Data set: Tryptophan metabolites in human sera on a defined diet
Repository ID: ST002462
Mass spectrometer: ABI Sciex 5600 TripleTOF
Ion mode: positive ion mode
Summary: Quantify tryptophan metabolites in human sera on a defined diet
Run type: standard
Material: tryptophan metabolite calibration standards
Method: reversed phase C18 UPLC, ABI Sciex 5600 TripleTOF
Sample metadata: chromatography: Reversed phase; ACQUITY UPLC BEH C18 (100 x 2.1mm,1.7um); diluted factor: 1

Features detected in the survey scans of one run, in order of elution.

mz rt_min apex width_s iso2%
133.943 9.51 1.7e2 23 -
196.909 9.51 1.6e2 34 -
185.136 9.51 1.5e2 37 -
109.111 9.51 1.4e2 14 -
218.955 9.51 1.4e2 32 -
96.052 9.51 1.4e2 21 -
108.972 9.51 1.4e2 16 -
403.150 9.51 1.4e2 11 -
203.076 9.51 1.3e2 41 -
191.126 9.51 1.3e2 18 -
251.156 9.51 1.3e2 30 -
141.085 9.51 1.3e2 9 -
111.092 9.51 1.3e2 18 -
109.075 9.51 1.1e2 18 -
193.940 9.51 1.1e2 23 -
148.951 9.51 1.1e2 11 -
303.923 9.51 1.1e2 23 -
147.058 9.51 1.1e2 14 -
93.078 9.51 1.0e2 39 -
225.938 9.51 1.0e2 44 -
249.176 9.51 1.0e2 9 -
209.103 9.51 9.1e1 37 -
132.976 9.51 9.0e1 71 -
187.980 9.51 8.0e1 16 -
271.149 9.51 7.6e1 18 -
121.076 9.51 7.5e1 32 -
116.938 9.51 7.3e1 41 -
116.082 9.51 7.3e1 39 -
144.080 9.51 7.1e1 32 -
265.174 9.51 5.9e1 11 -
86.948 9.51 5.9e1 25 -
207.161 9.51 5.8e1 23 -
95.980 9.51 4.4e1 18 -
253.136 9.55 1.5e2 23 -
67.033 9.55 1.0e2 51 -
188.076 9.55 9.9e1 23 -
163.093 9.55 9.7e1 80 -
83.056 9.55 8.1e1 117 -
138.069 9.55 6.9e1 55 -
88.119 9.55 5.6e1 69 -
195.160 9.55 5.3e1 21 -
185.946 9.55 4.9e1 18 -
138.001 9.62 1.7e2 30 -
241.135 9.62 1.1e2 28 -
239.265 9.62 5.6e1 28 -
100.121 9.62 5.4e1 46 -
161.029 9.66 2.2e2 64 -
280.130 9.66 2.1e2 9 -
341.138 9.66 2.1e2 25 -
313.184 9.66 2.1e2 30 -
193.144 9.66 2.1e2 21 -
185.008 9.66 2.1e2 25 -
300.183 9.66 2.0e2 51 -
155.018 9.66 2.0e2 9 -
246.891 9.66 1.8e2 25 -
154.984 9.66 1.8e2 9 -
124.052 9.66 1.7e2 18 -
195.122 9.66 1.7e2 14 -
115.098 9.66 1.6e2 23 -
181.951 9.66 1.5e2 21 -
392.340 9.66 1.4e2 28 -
91.513 9.66 1.4e2 21 -
155.122 9.66 1.4e2 25 -
95.093 9.66 1.3e2 51 -
212.907 9.66 1.3e2 39 -
146.948 9.66 1.3e2 85 -
234.120 9.66 1.3e2 32 -
358.248 9.66 1.2e2 21 -
323.189 9.66 1.2e2 28 -
171.098 9.66 1.1e2 21 -
84.952 9.66 1.1e2 21 -
119.098 9.66 1.1e2 32 -
139.978 9.66 9.7e1 14 -
223.092 9.66 9.6e1 11 -
303.181 9.66 9.6e1 18 -
86.067 9.66 9.3e1 14 -
275.199 9.66 9.1e1 30 -
207.127 9.66 9.0e1 28 -
165.109 9.66 8.8e1 55 -
307.193 9.66 8.0e1 23 -
181.143 9.66 8.0e1 18 -
111.054 9.66 7.7e1 34 -
87.051 9.66 7.7e1 34 -
122.069 9.66 7.6e1 11 -
244.989 9.66 7.2e1 23 -
118.973 9.66 7.0e1 25 -
225.287 9.66 6.2e1 16 -
88.085 9.66 6.0e1 18 -
52.008 9.66 5.3e1 18 -
171.083 9.70 2.2e2 9 -
220.138 9.70 2.2e2 39 -
116.983 9.70 1.2e2 60 -
195.143 9.70 1.0e2 21 -
164.161 9.70 9.4e1 28 -
158.099 9.70 5.6e1 21 -
111.972 9.74 1.3e2 41 -
85.001 9.78 1.6e2 32 -
61.011 9.78 1.0e2 69 -
134.085 9.78 8.8e1 21 -
229.168 9.78 7.9e1 32 -
260.917 9.78 7.5e1 18 -
229.246 9.78 7.2e1 21 -
237.966 9.78 6.2e1 18 -
172.882 9.78 5.2e1 18 -
70.996 9.81 2.1e2 34 -
184.981 9.81 7.8e1 14 -
101.069 9.81 7.6e1 34 -
70.070 9.81 7.6e1 28 -
197.175 9.81 6.6e1 23 -
71.996 9.81 3.5e1 18 -
413.320 9.85 1.7e2 23 -
257.170 9.85 1.4e2 32 -
169.104 9.85 1.4e2 21 -
389.302 9.85 1.2e2 16 -
135.058 9.85 1.1e2 46 -
279.195 9.85 1.1e2 16 -
393.347 9.89 1.6e2 32 -
275.923 9.89 1.4e2 41 -
253.211 9.89 1.4e2 39 -
218.893 9.89 1.3e2 41 -
173.983 9.89 1.3e2 12 -
336.174 9.89 1.3e2 37 -
327.122 9.89 1.2e2 21 -
130.098 9.89 1.2e2 46 -
222.176 9.89 1.1e2 39 -
201.032 9.89 1.1e2 28 -
137.075 9.89 9.8e1 21 -
105.080 9.89 8.9e1 9 -
135.130 9.89 8.7e1 16 -
125.072 9.89 8.7e1 23 -
188.077 9.89 8.7e1 14 -
128.086 9.89 8.5e1 37 -
123.128 9.89 8.3e1 76 -
244.913 9.89 8.2e1 23 -
147.060 9.89 7.4e1 18 -
325.208 9.89 7.3e1 18 -
132.016 9.89 6.8e1 87 -
160.113 9.89 4.8e1 25 -
145.065 9.93 7.5e1 30 -
98.070 10.01 6.4e1 28 -
131.978 10.04 1.3e2 23 -
215.998 10.04 9.6e1 34 -
207.972 10.04 9.4e1 55 -
115.103 10.04 8.0e1 14 -
201.095 10.04 7.6e1 18 -
203.166 10.12 6.2e1 21 -
144.998 10.16 1.2e2 55 -
72.086 10.16 5.5e1 23 -
136.127 10.20 2.2e2 9 -
121.112 10.20 2.2e2 14 -
125.976 10.20 2.2e2 21 -
300.184 10.20 2.1e2 18 -
161.029 10.20 2.1e2 44 -
118.952 10.20 2.0e2 9 -
279.128 10.20 2.0e2 21 -
217.029 10.20 2.0e2 23 -
155.099 10.20 1.9e2 18 -
158.134 10.20 1.9e2 11 -
181.106 10.20 1.8e2 9 -
186.243 10.20 1.8e2 14 -
113.045 10.20 1.6e2 12 -
104.962 10.20 1.6e2 28 -
131.131 10.20 1.6e2 51 -
141.083 10.20 1.4e2 14 -
214.920 10.20 1.4e2 14 -
130.099 10.20 1.3e2 12 -
139.055 10.20 1.3e2 34 -
131.999 10.20 1.3e2 18 -
153.143 10.20 1.3e2 21 -
209.141 10.20 1.2e2 32 -
129.081 10.20 1.2e2 37 -
111.973 10.20 1.1e2 14 -
279.193 10.20 1.1e2 23 -
191.956 10.20 1.0e2 46 -
293.173 10.20 1.0e2 16 -
105.964 10.20 1.0e2 25 -
181.953 10.20 1.0e2 30 -
239.264 10.20 1.0e2 23 -
143.096 10.20 9.7e1 18 -
229.171 10.20 9.2e1 30 -
140.977 10.20 9.0e1 34 -
203.078 10.20 8.7e1 28 -
199.119 10.20 8.5e1 14 -
227.157 10.20 8.4e1 11 -
121.040 10.20 7.8e1 101 -
97.072 10.20 6.1e1 14 -
171.016 10.24 1.5e2 41 -
237.176 10.24 9.4e1 14 -
183.122 10.24 8.5e1 55 -
67.032 10.24 7.3e1 18 -
143.122 10.24 5.6e1 51 -
157.141 10.24 5.3e1 28 -
196.909 10.27 1.7e2 21 -
157.101 10.27 1.6e2 16 -
160.978 10.27 1.6e2 14 -
178.143 10.27 1.3e2 30 -
229.244 10.27 1.3e2 25 -
137.077 10.27 1.3e2 23 -
120.094 10.27 1.2e2 21 -
125.998 10.27 1.2e2 48 -
